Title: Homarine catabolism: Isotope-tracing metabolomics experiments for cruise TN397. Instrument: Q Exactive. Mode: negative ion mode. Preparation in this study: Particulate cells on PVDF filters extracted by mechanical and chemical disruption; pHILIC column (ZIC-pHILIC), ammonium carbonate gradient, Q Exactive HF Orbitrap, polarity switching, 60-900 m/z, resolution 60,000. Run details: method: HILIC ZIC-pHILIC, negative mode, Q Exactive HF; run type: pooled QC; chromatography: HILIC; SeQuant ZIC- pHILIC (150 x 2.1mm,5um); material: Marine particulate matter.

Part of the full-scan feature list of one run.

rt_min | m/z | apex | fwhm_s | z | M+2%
22.76 | 61.0166 | 1.0e6 | 9 | - | -
22.82 | 122.0349 | 8.7e5 | 5 | - | -
22.87 | 80.9640 | 8.8e5 | 32 | - | -
22.92 | 93.0083 | 5.9e5 | 257 | - | -
22.93 | 134.0350 | 7.3e5 | 18 | - | -
22.96 | 82.0286 | 8.3e5 | 20 | - | -
23.01 | 68.0129 | 1.8e6 | 38 | - | -
23.01 | 136.0506 | 8.8e5 | 103 | - | -
23.01 | 86.0236 | 7.8e5 | 37 | - | -
23.01 | 107.0240 | 6.7e5 | 16 | - | -
23.01 | 108.0192 | 5.9e5 | 124 | - | -
23.02 | 61.0166 | 9.4e5 | 11 | - | -
23.06 | 76.9868 | 1.5e6 | 4 | - | -
23.06 | 73.0157 | 6.9e5 | 14 | - | -
23.07 | 96.9686 | 6.9e5 | 9 | - | -
23.13 | 122.0349 | 1.3e6 | 19 | - | -
23.13 | 132.0557 | 9.9e5 | 9 | - | -
23.26 | 122.0349 | 9.7e5 | 9 | - | -
23.27 | 76.9868 | 6.8e5 | 5 | - | -
23.32 | 61.0165 | 9.2e5 | 5 | - | -
23.40 | 132.9833 | 8.1e5 | 91 | - | -
23.58 | 61.0165 | 7.9e5 | 15 | - | -
23.60 | 122.0349 | 8.7e5 | 7 | - | -
23.61 | 92.0242 | 7.1e5 | 20 | - | -
23.63 | 76.9868 | 1.7e6 | 4 | - | -
23.75 | 75.0075 | 6.1e5 | 38 | - | -
23.78 | 122.0349 | 9.3e5 | 11 | - | -
23.78 | 92.0242 | 8.4e5 | 10 | - | -
23.80 | 75.0075 | 6.1e5 | 6 | - | -
23.81 | 96.9686 | 6.6e5 | 7 | - | -
23.86 | 61.9871 | 8.5e5 | 8 | - | -
23.88 | 80.9640 | 9.6e5 | 34 | - | -
23.92 | 80.9640 | 1.0e6 | 5 | - | -
23.92 | 98.0236 | 8.8e5 | 30 | - | -
23.94 | 96.9686 | 6.2e5 | 4 | - | -
23.97 | 61.9871 | 8.4e5 | 7 | - | -
23.98 | 107.0239 | 7.7e5 | 19 | - | -
23.98 | 97.0395 | 5.9e5 | 6 | - | -
24.01 | 96.9686 | 7.1e5 | 8 | - | -
24.03 | 122.0349 | 1.2e6 | 19 | - | -
24.03 | 98.0236 | 1.2e6 | 9 | - | -
24.03 | 92.0242 | 1.1e6 | 20 | - | -
24.03 | 107.0239 | 9.0e5 | 6 | - | -
24.03 | 125.0346 | 7.1e5 | 31 | - | -
24.08 | 80.9640 | 1.1e6 | 7 | - | -
24.11 | 61.9871 | 9.6e5 | 5 | - | -
24.12 | 96.9686 | 6.3e5 | 7 | - | -
24.14 | 111.0189 | 6.7e5 | 12 | - | -
24.14 | 107.0355 | 6.1e5 | 5 | - | -
24.15 | 99.0188 | 8.1e5 | 18 | - | -
24.17 | 97.0396 | 6.3e5 | 6 | - | -
24.18 | 80.9640 | 1.2e6 | 8 | - | -
24.21 | 75.0075 | 9.2e5 | 24 | - | -
24.23 | 107.0239 | 1.0e6 | 9 | - | -
24.23 | 125.0346 | 8.3e5 | 13 | - | -
24.24 | 93.0083 | 5.9e5 | 26 | - | -
24.26 | 96.9686 | 7.2e5 | 24 | - | -
24.28 | 122.0349 | 1.3e6 | 22 | 1 | -
24.28 | 107.0239 | 1.1e6 | 12 | - | -
24.28 | 99.0188 | 9.6e5 | 20 | - | -
24.29 | 111.0189 | 8.3e5 | 14 | - | -
24.29 | 73.0157 | 8.2e5 | 9 | - | -
24.32 | 61.9871 | 9.1e5 | 15 | - | -
24.34 | 80.9640 | 1.2e6 | 14 | - | -
24.38 | 107.0355 | 5.9e5 | 6 | - | -
24.41 | 111.0189 | 6.8e5 | 4 | - | -
24.43 | 75.0075 | 9.1e5 | 10 | - | -
24.49 | 94.9794 | 9.2e5 | 9 | - | -
24.52 | 107.0239 | 1.0e6 | 9 | - | -
24.52 | 125.0346 | 9.9e5 | 41 | - | -
24.52 | 137.0347 | 5.9e5 | 68 | - | -
24.54 | 83.0239 | 5.1e6 | 78 | - | -
24.54 | 109.0396 | 3.7e6 | 84 | - | -
24.54 | 68.0130 | 3.5e6 | 76 | - | -
24.54 | 98.0236 | 1.6e6 | 53 | - | -
24.54 | 122.0349 | 1.4e6 | 5 | - | -
24.54 | 92.0242 | 1.2e6 | 41 | - | -
24.54 | 111.0189 | 8.0e5 | 10 | - | -
24.54 | 108.0192 | 7.7e5 | 29 | 1 | -
24.54 | 113.0345 | 7.6e5 | 52 | - | -
24.54 | 65.9973 | 6.9e5 | 68 | - | -
24.54 | 110.0349 | 6.6e5 | 84 | - | -
24.65 | 122.0349 | 1.3e6 | 7 | - | -
24.65 | 107.0239 | 9.6e5 | 4 | - | -
24.65 | 94.9795 | 8.7e5 | 21 | - | -
24.65 | 111.0189 | 7.6e5 | 7 | - | -
24.65 | 69.0082 | 6.7e5 | 70 | - | -
24.66 | 156.0116 | 9.2e6 | 848 | - | -
24.66 | 80.9640 | 1.6e6 | 31 | - | -
24.69 | 95.0239 | 1.2e6 | 77 | - | -
24.69 | 73.0157 | 9.2e5 | 21 | - | -
24.74 | 96.0079 | 7.2e5 | 58 | - | -
24.75 | 122.0349 | 1.3e6 | 6 | - | -
24.75 | 75.0076 | 1.0e6 | 17 | - | -
24.75 | 107.0240 | 9.4e5 | 7 | - | -
24.75 | 111.0189 | 8.4e5 | 6 | - | -
24.77 | 99.0189 | 1.0e6 | 29 | - | -
24.77 | 61.0167 | 8.0e5 | 4 | - | -
24.77 | 157.0149 | 6.1e5 | 745 | - | -
24.78 | 61.9871 | 1.0e6 | 6 | - | -
24.81 | 134.0350 | 8.0e5 | 45 | - | -
24.83 | 107.0239 | 1.1e6 | 5 | - | -
24.83 | 97.0396 | 8.2e5 | 17 | - | -
24.85 | 122.0349 | 1.5e6 | 10 | - | -
24.85 | 96.0080 | 7.8e5 | 10 | - | -
24.86 | 111.0189 | 8.0e5 | 7 | - | -
24.88 | 86.0236 | 1.5e6 | 79 | - | -
24.88 | 82.0286 | 1.0e6 | 84 | - | -
24.91 | 74.0235 | 1.2e6 | 78 | - | -
24.91 | 61.0166 | 6.5e5 | 7 | - | -
24.94 | 75.0076 | 9.9e5 | 9 | - | -
24.95 | 107.0240 | 1.1e6 | 6 | - | -
24.95 | 113.0346 | 7.5e5 | 12 | - | -
